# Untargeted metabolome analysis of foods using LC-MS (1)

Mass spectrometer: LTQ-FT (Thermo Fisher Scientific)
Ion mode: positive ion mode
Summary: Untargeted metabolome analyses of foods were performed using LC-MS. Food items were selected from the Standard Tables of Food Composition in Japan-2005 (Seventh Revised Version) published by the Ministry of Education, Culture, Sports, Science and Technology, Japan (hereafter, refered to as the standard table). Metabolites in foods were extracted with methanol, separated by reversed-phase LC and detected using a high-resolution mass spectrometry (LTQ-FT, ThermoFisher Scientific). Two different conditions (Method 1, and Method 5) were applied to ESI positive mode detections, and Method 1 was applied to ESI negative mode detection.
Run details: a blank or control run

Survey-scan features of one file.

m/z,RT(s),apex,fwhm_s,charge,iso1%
1156.715,3214,3.3e3,24,-,-
552.404,3216,4.6e3,8,-,-
1077.305,3218,4.7e3,51,-,-
1158.314,3218,2.9e3,31,-,-
424.944,3220,3.6e3,65,-,-
1053.016,3220,3.2e3,17,-,-
986.528,3220,2.9e3,20,-,-
920.673,3220,2.9e3,70,-,-
1051.651,3222,3.1e3,36,-,-
613.782,3224,6.1e3,21,-,-
1053.289,3224,3.7e3,15,-,-
986.609,3224,3.5e3,13,-,-
1314.924,3224,3.4e3,97,-,-
910.795,3224,3.3e3,21,-,-
1156.816,3224,3.1e3,31,-,-
460.344,3224,2.7e3,46,-,-
552.429,3226,4.7e3,11,-,-
424.948,3226,3.0e3,13,-,-
1285.462,3226,2.8e3,21,-,-
394.596,3226,2.7e3,17,-,-
1077.389,3229,4.5e3,25,-,-
910.641,3233,3.1e3,56,-,-
690.505,3235,5.7e3,25,-,-
1314.814,3235,3.8e3,58,-,-
1075.940,3239,5.5e3,19,-,-
394.588,3239,4.0e3,85,-,-
910.333,3239,3.7e3,21,-,-
1380.974,3239,3.4e3,17,-,-
1156.514,3243,2.6e3,17,-,-
789.167,3248,5.1e3,45,-,-
249.206,3248,3.3e3,15,-,-
1183.633,3250,3.2e3,45,-,-
987.944,3250,2.8e3,34,-,-
1183.030,3252,2.7e3,49,-,-
989.112,3252,2.5e3,19,-,-
424.936,3254,3.6e3,47,-,-
913.026,3254,3.3e3,17,-,-
910.716,3254,3.2e3,26,-,-
502.195,3254,2.6e3,47,-,-
460.348,3254,2.5e3,55,-,-
1183.231,3256,3.2e3,143,-,-
1051.834,3256,3.1e3,33,-,-
552.405,3256,2.8e3,11,-,-
987.528,3259,4.2e3,19,-,-
789.141,3259,3.4e3,13,-,-
989.026,3259,2.6e3,41,-,-
1315.035,3261,3.6e3,24,-,-
1156.614,3261,3.4e3,24,-,-
1315.145,3265,2.7e3,39,-,-
845.451,3267,3.2e3,11,-,-
1158.317,3267,2.5e3,15,-,-
986.026,3269,3.3e3,28,2,165
910.566,3271,4.1e3,9,1,59
552.398,3271,3.9e3,7,-,-
424.926,3271,3.2e3,22,-,-
910.487,3274,4.4e3,20,-,-
1051.741,3274,3.9e3,22,-,-
266.232,3274,2.6e3,39,-,-
479.848,3274,2.5e3,784,-,-
690.517,3276,6.0e3,17,-,-
1183.431,3276,5.2e3,24,-,-
552.418,3276,4.1e3,20,-,-
1380.978,3276,3.4e3,26,-,-
1051.923,3276,3.1e3,40,-,-
986.610,3276,3.0e3,24,-,-
1076.031,3280,3.9e3,22,-,-
1183.132,3280,3.1e3,16,-,-
1077.305,3280,2.7e3,28,-,-
392.287,3283,3.9e3,63,-,-
1183.330,3285,3.4e3,74,-,-
1077.485,3285,2.6e3,41,-,-
266.232,3285,2.5e3,11,-,-
789.181,3287,5.2e3,35,-,-
552.439,3287,4.9e3,31,-,-
910.257,3287,4.6e3,11,-,-
424.952,3287,3.7e3,15,-,-
460.364,3287,2.9e3,11,-,-
910.561,3289,2.8e3,20,-,-
911.870,3289,2.7e3,20,-,-
552.428,3291,4.6e3,41,-,-
910.408,3291,4.0e3,63,-,-
986.363,3291,3.5e3,31,-,-
1156.916,3291,3.1e3,26,-,-
1075.939,3298,4.7e3,35,-,-
1316.257,3298,2.6e3,42,-,-
912.795,3298,2.6e3,18,-,-
690.556,3302,5.4e3,20,-,-
613.829,3302,5.2e3,9,-,-
424.957,3302,4.3e3,18,-,-
789.203,3302,4.2e3,13,-,-
1183.632,3302,2.8e3,41,-,-
1075.483,3307,2.8e3,71,-,-
394.589,3309,3.6e3,26,-,-
460.358,3309,3.0e3,44,-,-
1314.702,3311,5.2e3,17,-,-
394.594,3311,3.3e3,17,-,-
690.534,3317,6.0e3,13,-,-
1077.210,3317,4.9e3,19,-,-
424.944,3317,3.4e3,30,-,-
1104.811,3317,2.5e3,25,-,-
986.611,3320,3.3e3,32,-,-
987.444,3322,2.9e3,19,-,-
987.359,3322,2.6e3,23,-,-
911.566,3322,2.6e3,28,-,-
986.181,3322,2.5e3,23,2,68
1076.122,3324,5.1e3,23,-,-
1077.302,3324,3.0e3,49,-,-
1183.431,3326,3.7e3,14,-,-
394.602,3326,3.1e3,17,-,-
986.100,3328,3.2e3,33,3,117
613.796,3330,6.2e3,23,-,-
1076.212,3330,3.4e3,34,-,-
1156.614,3330,2.6e3,14,-,-
1183.031,3332,3.1e3,12,-,-
1077.664,3332,2.6e3,10,-,-
424.936,3334,3.3e3,10,-,-
394.582,3334,3.1e3,15,-,-
789.148,3336,4.8e3,19,-,-
910.565,3336,3.1e3,19,-,-
325.210,3336,2.8e3,135,-,-
1156.816,3336,2.6e3,19,-,-
1314.367,3336,2.6e3,21,-,-
1315.035,3336,2.5e3,27,-,-
1182.928,3338,2.9e3,19,-,-
1156.914,3343,3.4e3,15,-,-
910.641,3343,3.1e3,39,-,-
1314.481,3345,3.2e3,21,-,-
910.719,3345,2.9e3,15,-,-
392.287,3347,3.8e3,58,-,-
1075.846,3349,6.0e3,17,-,-
552.435,3349,3.8e3,21,-,-
911.717,3349,2.7e3,25,-,-
1051.651,3351,2.4e3,47,-,-
552.417,3353,4.6e3,28,-,-
502.201,3353,2.5e3,48,-,-
987.610,3355,3.2e3,26,-,-
789.144,3359,4.2e3,6,-,-
424.933,3359,2.5e3,20,-,-
394.573,3361,3.5e3,10,-,-
987.527,3361,3.2e3,32,-,-
920.645,3361,2.9e3,20,-,-
1156.615,3361,2.7e3,28,2,81
1076.029,3363,3.9e3,16,-,-
986.110,3365,4.1e3,36,-,-
986.361,3367,4.1e3,51,-,-
1157.016,3367,3.3e3,8,-,-
845.450,3367,2.6e3,18,-,-
502.207,3369,2.6e3,70,-,-
789.174,3371,4.9e3,29,-,-
424.948,3371,4.1e3,20,-,-
394.595,3371,3.8e3,14,-,-
1077.301,3371,2.9e3,24,-,-
460.358,3371,2.8e3,71,-,-
552.426,3375,5.2e3,21,-,-
1381.004,3375,3.4e3,19,-,-
920.691,3375,2.8e3,15,-,-
987.779,3378,3.3e3,37,-,-
249.206,3380,3.9e3,109,-,-
986.023,3380,3.2e3,29,-,-
789.155,3384,5.0e3,43,-,-
920.672,3384,2.6e3,33,-,-
1104.799,3384,2.5e3,19,-,-
1077.208,3384,2.5e3,31,-,-
424.943,3386,3.7e3,47,-,-
502.198,3387,2.5e3,37,-,-
552.404,3389,4.4e3,8,-,-
424.929,3389,3.4e3,11,-,-
249.206,3392,3.4e3,72,-,-
460.349,3392,2.6e3,129,-,-
986.279,3393,4.3e3,16,-,-
424.952,3393,4.1e3,19,-,-
392.287,3393,3.1e3,12,-,-
910.715,3393,2.7e3,38,-,-
910.565,3393,2.5e3,51,-,-
910.794,3395,3.0e3,22,-,-
378.248,3397,2.7e3,179,-,-
1380.990,3400,3.2e3,8,-,-
1077.392,3400,2.7e3,22,-,-
910.331,3402,5.2e3,12,-,-
1314.698,3402,3.8e3,49,-,-
424.945,3402,3.6e3,23,-,-
1076.213,3402,2.7e3,18,-,-
1285.352,3402,2.5e3,10,-,-
789.133,3406,5.3e3,16,-,-
552.405,3406,5.0e3,20,-,-
394.579,3406,4.0e3,22,-,-
424.930,3406,3.9e3,22,-,-
460.340,3406,3.0e3,20,-,-
1077.300,3406,2.8e3,29,-,-
502.188,3406,2.6e3,20,-,-
690.531,3408,5.4e3,16,-,-
1075.574,3408,2.8e3,20,-,-
690.489,3412,4.1e3,8,-,-
613.769,3412,3.8e3,10,-,-
1076.119,3412,3.6e3,24,-,-
552.395,3412,3.0e3,12,-,-
424.924,3412,2.5e3,20,-,-
789.143,3416,4.7e3,14,-,-
552.410,3416,4.5e3,12,-,-
502.192,3416,2.9e3,35,-,-
